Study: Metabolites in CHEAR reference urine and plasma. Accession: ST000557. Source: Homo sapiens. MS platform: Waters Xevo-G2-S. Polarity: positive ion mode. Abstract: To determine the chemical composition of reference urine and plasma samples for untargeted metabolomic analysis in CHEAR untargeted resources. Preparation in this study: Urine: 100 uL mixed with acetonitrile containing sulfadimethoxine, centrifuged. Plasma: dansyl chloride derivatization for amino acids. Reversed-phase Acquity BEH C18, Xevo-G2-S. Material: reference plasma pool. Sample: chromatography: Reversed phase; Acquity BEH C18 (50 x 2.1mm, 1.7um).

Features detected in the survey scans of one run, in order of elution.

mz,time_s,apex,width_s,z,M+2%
130.065,331,6.1e2,6,-,-
128.062,332,1.7e3,3,-,-
115.055,332,1.0e3,5,-,-
156.081,332,9.5e2,7,-,-
201.006,332,7.3e2,8,-,-
192.139,332,7.3e2,4,-,-
171.107,332,6.1e2,7,-,-
304.895,332,4.9e2,9,-,-
118.064,332,2.8e2,9,-,-
286.029,333,1.5e3,7,-,-
268.064,333,5.4e2,8,-,-
373.075,333,4.4e2,8,-,-
315.883,333,3.0e2,6,-,-
226.914,333,2.9e2,8,-,-
255.948,334,9.1e2,10,-,-
170.981,334,4.9e2,42,-,-
288.029,334,4.9e2,12,-,-
340.957,334,2.5e2,8,-,-
186.985,335,8.7e2,5,-,-
144.992,335,7.8e2,7,-,-
288.910,335,5.4e2,6,-,-
329.994,335,4.1e2,7,-,-
312.002,336,8.1e2,8,-,-
273.913,336,6.0e2,17,-,-
268.062,336,5.5e2,4,-,-
501.117,336,5.4e2,8,-,-
273.919,337,6.3e2,9,-,-
575.249,337,5.5e2,12,-,-
140.068,337,3.8e2,18,-,-
171.992,337,3.7e2,23,-,-
162.906,337,2.9e2,7,-,-
157.087,338,1.3e3,4,-,-
156.083,338,1.3e3,6,-,-
115.055,338,1.3e3,5,-,-
142.964,338,5.4e2,14,-,-
239.043,338,4.3e2,6,-,-
1135.537,340,5.3e2,7,-,-
1149.497,340,4.9e2,8,-,-
1155.529,340,3.6e2,15,-,-
181.989,341,6.4e2,24,-,-
175.149,341,5.8e2,5,-,-
199.181,341,5.6e2,9,-,-
575.752,341,5.3e2,19,-,-
176.948,341,4.9e2,9,-,-
139.965,341,3.8e2,39,-,-
180.991,341,3.6e2,16,-,-
193.158,342,9.3e2,7,-,-
130.967,342,6.5e2,30,-,-
143.980,342,6.2e2,16,-,-
144.995,342,6.0e2,7,-,-
98.512,342,5.9e2,34,-,-
267.947,342,4.8e2,16,-,-
327.981,342,4.4e2,10,-,-
104.108,342,4.0e2,19,-,-
185.987,342,3.8e2,10,-,-
390.081,342,3.1e2,13,-,-
349.196,343,1.1e3,3,-,-
301.076,343,9.4e2,6,-,-
297.615,343,5.6e2,28,-,-
580.265,343,5.3e2,15,-,-
350.183,343,5.3e2,6,-,-
1156.505,343,4.6e2,9,-,-
126.988,343,4.3e2,22,-,-
459.178,343,3.6e2,6,-,-
194.525,343,3.5e2,11,-,-
242.284,344,1.1e3,4,-,-
238.048,344,7.9e2,15,-,-
296.860,344,4.5e2,11,-,-
287.887,344,4.1e2,16,-,-
118.067,344,3.7e2,7,-,-
344.106,345,1.3e3,16,-,-
130.066,345,6.3e2,5,-,-
170.072,345,4.6e2,15,-,-
247.894,345,3.4e2,14,-,-
251.089,346,7.5e2,6,-,-
96.962,346,6.6e2,46,-,-
201.010,346,6.6e2,18,-,-
397.187,346,6.4e2,17,-,-
286.883,346,6.0e2,23,-,-
241.886,346,4.1e2,12,-,-
196.523,346,4.0e2,18,-,-
359.239,346,3.7e2,10,-,-
154.992,347,5.5e2,8,-,-
265.905,347,4.2e2,12,-,-
108.070,347,4.2e2,8,-,-
89.507,347,3.2e2,14,-,-
600.239,348,7.9e2,17,-,-
1133.500,348,6.5e2,21,1,-
221.022,348,6.1e2,23,-,-
272.901,348,5.2e2,8,-,-
222.112,348,5.0e2,16,-,-
205.962,349,6.3e2,24,-,-
391.078,349,6.3e2,7,-,-
175.030,349,4.7e2,25,-,-
267.936,349,4.1e2,9,-,-
226.916,349,3.7e2,13,-,-
390.846,349,3.5e2,8,-,-
255.944,350,8.9e2,31,-,-
256.910,350,6.1e2,13,-,-
177.969,350,5.5e2,7,-,-
286.912,350,4.8e2,24,-,-
275.058,350,4.8e2,8,-,-
243.923,350,3.7e2,22,-,-
288.919,351,1.6e3,19,-,-
138.991,351,1.3e3,60,-,-
579.266,351,1.2e3,6,-,-
575.253,351,9.6e2,8,-,-
559.285,351,9.5e2,36,-,-
282.908,351,9.0e2,17,-,-
331.886,351,5.7e2,12,-,-
388.042,351,5.6e2,20,-,-
392.035,351,5.2e2,20,-,-
351.990,351,4.9e2,11,-,-
392.815,351,4.7e2,5,-,-
556.201,351,4.4e2,13,-,-
214.918,351,4.3e2,9,-,-
184.036,351,4.3e2,34,-,-
173.080,351,4.2e2,28,-,-
343.962,351,3.4e2,9,-,-
322.885,351,3.3e2,12,-,-
316.909,351,3.2e2,6,-,-
399.036,351,3.2e2,8,-,-
390.043,352,1.3e3,14,-,-
385.119,352,1.1e3,5,-,-
278.893,352,7.8e2,8,-,-
195.527,352,7.4e2,11,-,-
258.888,352,6.3e2,16,-,-
259.027,352,6.0e2,32,-,-
297.038,352,5.9e2,13,-,-
186.538,352,5.8e2,23,-,-
1150.501,352,4.8e2,6,-,-
178.949,352,3.9e2,6,-,-
293.857,352,3.7e2,9,-,-
372.069,353,1.5e3,30,-,-
143.982,353,9.2e2,17,-,-
224.128,353,6.1e2,17,-,-
237.076,353,5.4e2,14,-,-
111.039,353,5.0e2,25,-,-
162.906,353,4.5e2,10,-,-
84.960,353,3.6e2,12,-,-
254.066,354,1.6e3,43,-,-
171.150,354,9.9e2,29,-,-
113.964,354,9.9e2,12,-,-
159.970,354,8.6e2,49,-,-
195.123,354,5.0e2,7,-,-
112.520,354,4.8e2,16,-,-
173.982,354,3.6e2,10,-,-
268.065,355,9.5e2,23,-,-
146.060,355,8.7e2,8,-,-
238.055,355,5.9e2,9,-,-
273.919,355,5.8e2,9,-,-
183.986,355,4.9e2,10,-,-
490.130,356,5.2e2,5,-,-
337.103,356,3.1e2,14,-,-
327.980,357,4.2e2,24,-,-
280.892,357,3.6e2,9,-,-
449.106,358,1.6e3,4,-,-
509.042,358,1.2e3,5,-,-
129.070,358,1.1e3,3,-,-
462.097,358,1.1e3,5,-,-
197.109,358,6.0e2,5,-,-
585.045,358,4.9e2,17,-,-
105.954,358,2.7e2,9,-,-
155.072,359,1.6e3,11,-,-
145.067,359,5.6e2,13,-,-
141.057,359,5.4e2,6,-,-
110.522,359,5.3e2,20,-,-
199.179,359,3.6e2,10,-,-
174.091,360,6.4e2,13,-,-
113.018,360,5.0e2,34,-,-
184.003,360,3.8e2,7,-,-
142.980,360,3.7e2,9,-,-
243.882,360,3.2e2,17,-,-
140.068,361,5.6e2,22,-,-
575.251,361,5.4e2,6,-,-
413.097,361,5.3e2,38,-,-
138.984,361,4.3e2,13,-,-
282.912,362,6.9e2,13,-,-
168.016,362,5.7e2,25,-,-
297.034,362,5.7e2,8,-,-
186.540,362,5.6e2,17,-,-
399.031,362,4.3e2,5,-,-
501.108,364,9.7e2,9,-,-
487.100,365,1.2e3,7,-,-
278.892,365,8.5e2,5,-,-
388.038,365,4.8e2,10,-,-
172.075,365,2.9e2,8,-,-
663.278,366,1.7e3,5,-,-
473.079,366,1.0e3,5,-,-
523.076,366,1.0e3,8,-,-
252.035,366,9.4e2,12,-,-
135.992,366,7.8e2,51,-,-
195.523,366,6.5e2,12,-,-
537.049,366,6.3e2,4,-,-
217.108,366,4.6e2,8,-,-
84.960,366,3.5e2,11,-,-
501.115,367,1.4e3,8,-,-
541.066,367,8.2e2,8,-,-
237.077,367,7.6e2,6,-,-
273.915,367,7.0e2,12,-,-
